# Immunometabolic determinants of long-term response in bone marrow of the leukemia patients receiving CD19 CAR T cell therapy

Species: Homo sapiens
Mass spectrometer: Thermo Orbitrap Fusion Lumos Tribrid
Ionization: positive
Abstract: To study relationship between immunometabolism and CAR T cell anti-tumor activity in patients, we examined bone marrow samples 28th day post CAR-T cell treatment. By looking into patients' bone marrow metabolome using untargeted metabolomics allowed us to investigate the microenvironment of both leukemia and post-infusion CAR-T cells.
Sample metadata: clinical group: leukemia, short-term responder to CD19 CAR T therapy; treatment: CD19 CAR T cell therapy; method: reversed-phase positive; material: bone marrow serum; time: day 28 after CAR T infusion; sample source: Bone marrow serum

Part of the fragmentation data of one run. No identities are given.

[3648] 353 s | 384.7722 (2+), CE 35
#Ion m/z, norm. int.
76.5145, 2.17
81.0696, 7.97
84.0805, 4.25
102.0909, 78.71
103.0944, 2.46
123.1164, 16.47
128.1068, 4.75
145.0498, 2.91
149.5721, 2.43
149.5816, 3.01
149.5899, 4.17
149.5990, 11.41
149.6086, 18.27
149.6189, 18.25
149.6286, 10.89
149.6372, 5.30
149.6467, 3.10
178.2897, 5.23
182.7632, 2.46
202.1066, 9.15
202.5986, 2.58
206.0101, 2.38
284.1852, 5.15
315.8997, 3.28
384.7713, 100.00
585.3736, 6.12
652.4884, 3.02
705.0476, 2.80

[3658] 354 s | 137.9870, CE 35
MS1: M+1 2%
#Ion m/z, norm. int.
55.0540, 2.38
55.9342, 30.66
61.9468, 2.68
67.0541, 3.26
73.9335, 1.92
78.9494, 100.00
79.0540, 2.83
81.0695, 7.03
83.0620, 2.28
95.0853, 2.73
96.9600, 23.36
114.9705, 66.36
137.9864, 15.37

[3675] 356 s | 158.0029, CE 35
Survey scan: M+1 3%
#Ion m/z, norm. int.
41.0384, 1.69
42.0337, 1.43
43.0177, 2.25
44.9915, 2.04
50.0694, 1.16
55.0540, 5.02
55.9341, 3.85
56.9645, 3.08
57.0697, 1.91
58.0649, 2.22
60.9862, 22.89
63.0019, 4.20
70.0650, 2.31
74.9372, 1.59
75.9351, 7.43
78.9967, 100.00
79.0781, 1.01
80.9448, 6.03
81.0697, 1.18
83.0489, 2.37
93.9456, 2.78
95.0488, 1.17
95.0852, 2.30
97.0072, 89.65
98.9554, 1.43
102.0128, 1.15
106.9916, 52.00
115.0540, 1.97
116.9616, 1.39
116.9660, 2.83
125.0021, 25.59
130.0080, 1.45
143.0726, 2.87

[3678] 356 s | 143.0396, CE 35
#Ion m/z, norm. int.
42.0337, 1.76
43.0177, 1.07
52.0180, 1.36
56.9646, 2.39
60.9862, 3.27
70.0123, 1.43
71.0163, 9.96
78.0335, 1.22
78.9967, 6.98
79.0176, 3.76
88.0228, 1.72
97.0073, 6.04
98.0272, 12.63
98.0397, 3.36
99.0350, 6.02
102.0126, 2.00
105.0444, 1.18
120.0232, 4.53
125.0506, 100.00
126.0584, 35.67

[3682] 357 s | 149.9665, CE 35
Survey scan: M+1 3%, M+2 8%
#Ion m/z, norm. int.
42.0337, 91.26
45.0334, 67.82
47.0483, 32.31
50.0260, 28.02
60.9863, 49.84
65.0383, 36.20
66.0417, 30.83
67.9347, 41.29
78.9966, 68.76
80.9924, 43.68
91.0539, 37.02
97.0075, 63.80
99.0031, 51.95
105.0329, 39.66
105.0698, 35.36
108.0805, 77.18
122.0189, 100.00
143.9971, 34.04

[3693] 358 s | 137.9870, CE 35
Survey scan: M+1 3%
#Ion m/z, norm. int.
55.9342, 26.90
65.0384, 3.10
70.0610, 2.22
78.9495, 100.00
81.0695, 6.90
95.0851, 3.02
96.9600, 23.62
110.0598, 3.53
114.9705, 60.21
124.9661, 2.23
137.9866, 13.66

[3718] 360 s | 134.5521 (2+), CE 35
#Ion m/z, norm. int.
45.0333, 100.00
52.2886, 14.86
55.1917, 12.89
56.9646, 45.83
59.0490, 14.32
59.0674, 43.77
59.5207, 14.34
68.9449, 13.38
71.0289, 21.02
73.0645, 20.92
74.9374, 30.15
77.0384, 18.74
79.0539, 97.27
81.0698, 17.37
82.1845, 13.78
82.5370, 24.28
82.6743, 12.74
89.0379, 14.40
91.0003, 27.64
91.0539, 48.56
92.9478, 13.61
93.0695, 43.75
95.0488, 62.55
96.0441, 69.43
101.1044, 13.21
102.5087, 19.47
105.0696, 27.61
107.0488, 28.25
107.0852, 63.09
115.9636, 14.17
116.0705, 16.44
120.2147, 12.71
124.0390, 31.93
178.2846, 26.59
178.2929, 28.15
214.1841, 13.11

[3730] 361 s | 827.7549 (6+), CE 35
#Ion m/z, norm. int.
129.1018, 50.91
178.2873, 11.14
183.1487, 3.79
213.0865, 6.62
217.0817, 3.86
226.1185, 12.63
240.1342, 8.98
244.1289, 5.56
313.1870, 4.40
344.1266, 4.35
544.2058, 4.12
745.3868, 3.84
769.3912, 4.17
769.6434, 5.75
773.6469, 6.33
773.8975, 10.45
774.1485, 9.09
774.3983, 3.92
810.5809, 5.63
819.4313, 4.21
819.6844, 4.53
822.4043, 3.83
825.0866, 6.55
825.2551, 5.41
825.4232, 5.05
825.5858, 5.86
827.7563, 100.00
830.9055, 10.03
831.4059, 10.84
831.9084, 4.48
907.8069, 3.85
935.9731, 8.23
936.4747, 6.41
950.8190, 3.96
993.5094, 6.67
1005.4507, 3.87

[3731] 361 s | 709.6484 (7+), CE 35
#Ion m/z, norm. int.
106.0494, 33.33
129.1018, 74.74
213.0864, 15.24
226.1183, 18.99
240.1338, 12.49
655.5460, 18.62
655.7474, 26.60
655.9472, 33.66
656.1476, 25.71
656.3492, 19.22
661.1457, 14.66
661.3454, 32.04
661.5460, 32.67
661.7466, 28.60
694.9282, 13.00
707.2173, 16.68
707.3619, 31.01
707.5054, 41.31
707.6486, 32.36
707.7913, 23.84
709.6483, 100.00
745.3865, 16.62
769.6440, 12.01
773.8961, 12.06
774.1442, 16.25
810.4154, 33.14
810.5823, 57.11
810.7488, 57.43
810.9167, 40.86
811.0836, 34.37
811.2509, 19.15
826.4300, 12.37
826.6815, 14.97
830.9041, 42.60
831.4069, 37.63
831.9073, 23.64

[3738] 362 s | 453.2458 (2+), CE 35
#Ion m/z, norm. int.
86.0963, 32.74
102.0548, 2.83
115.0864, 1.62
116.0705, 2.26
120.0806, 100.00
121.0839, 6.75
129.1021, 4.44
157.1334, 2.15
158.0923, 5.44
173.0920, 3.94
175.1189, 9.55
201.0868, 3.85
233.1649, 56.01
234.1681, 7.37
243.1452, 4.00
257.1607, 2.10
261.1597, 26.61
262.1629, 3.82
283.1036, 1.86
314.1826, 2.04
323.1694, 1.62
332.1968, 5.16
354.1771, 1.97
371.2036, 1.77
379.7112, 1.58
388.2302, 2.91
428.2251, 2.38
445.2516, 21.29
446.2545, 4.17
453.2455, 15.75
461.2392, 1.87
574.2936, 11.09
575.2964, 2.89
645.3307, 36.65
646.3334, 11.34
758.4140, 1.60

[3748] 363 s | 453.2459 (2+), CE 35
#Ion m/z, norm. int.
86.0962, 34.81
87.0996, 4.89
102.0548, 2.67
115.0864, 1.90
116.0704, 2.64
120.0806, 100.00
121.0839, 26.20
129.1020, 4.23
142.0972, 1.95
157.1333, 2.09
158.0921, 5.32
173.0919, 4.14
175.1188, 10.72
201.0867, 3.28
233.1648, 48.32
234.1680, 24.37
235.1711, 2.40
243.1449, 3.11
261.1595, 21.24
262.1628, 12.50
332.1966, 3.52
333.2000, 3.27
380.2120, 1.85
388.2299, 2.32
428.2245, 1.79
445.2512, 14.75
446.2542, 13.90
447.2562, 2.80
454.7494, 3.05
574.2936, 6.06
575.2961, 9.31
576.2986, 2.44
645.3304, 15.65
646.3332, 31.37
647.3359, 9.35
759.4164, 1.86

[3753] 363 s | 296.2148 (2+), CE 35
#Ion m/z, norm. int.
67.0541, 2.42
70.0650, 1.23
72.0806, 11.32
81.0697, 1.00
83.0490, 1.91
83.0854, 0.91
84.0807, 1.89
85.0647, 1.73
87.0439, 1.24
88.0755, 6.04
95.0854, 0.99
98.0963, 14.37
99.0803, 1.18
100.0755, 1.72
113.0595, 4.28
114.0912, 1.59
116.0704, 17.26
116.1068, 4.01
121.1010, 1.03
123.1166, 1.91
141.1272, 1.30
156.1381, 1.31
158.1174, 19.54
174.1487, 1.42
178.2888, 1.10
186.1487, 1.18
198.1850, 0.91
225.1484, 1.29
238.1725, 3.72
296.2144, 100.00
300.2167, 2.86
318.2272, 5.03
416.3001, 2.70
434.3104, 12.45
435.3139, 1.94
462.3050, 0.96
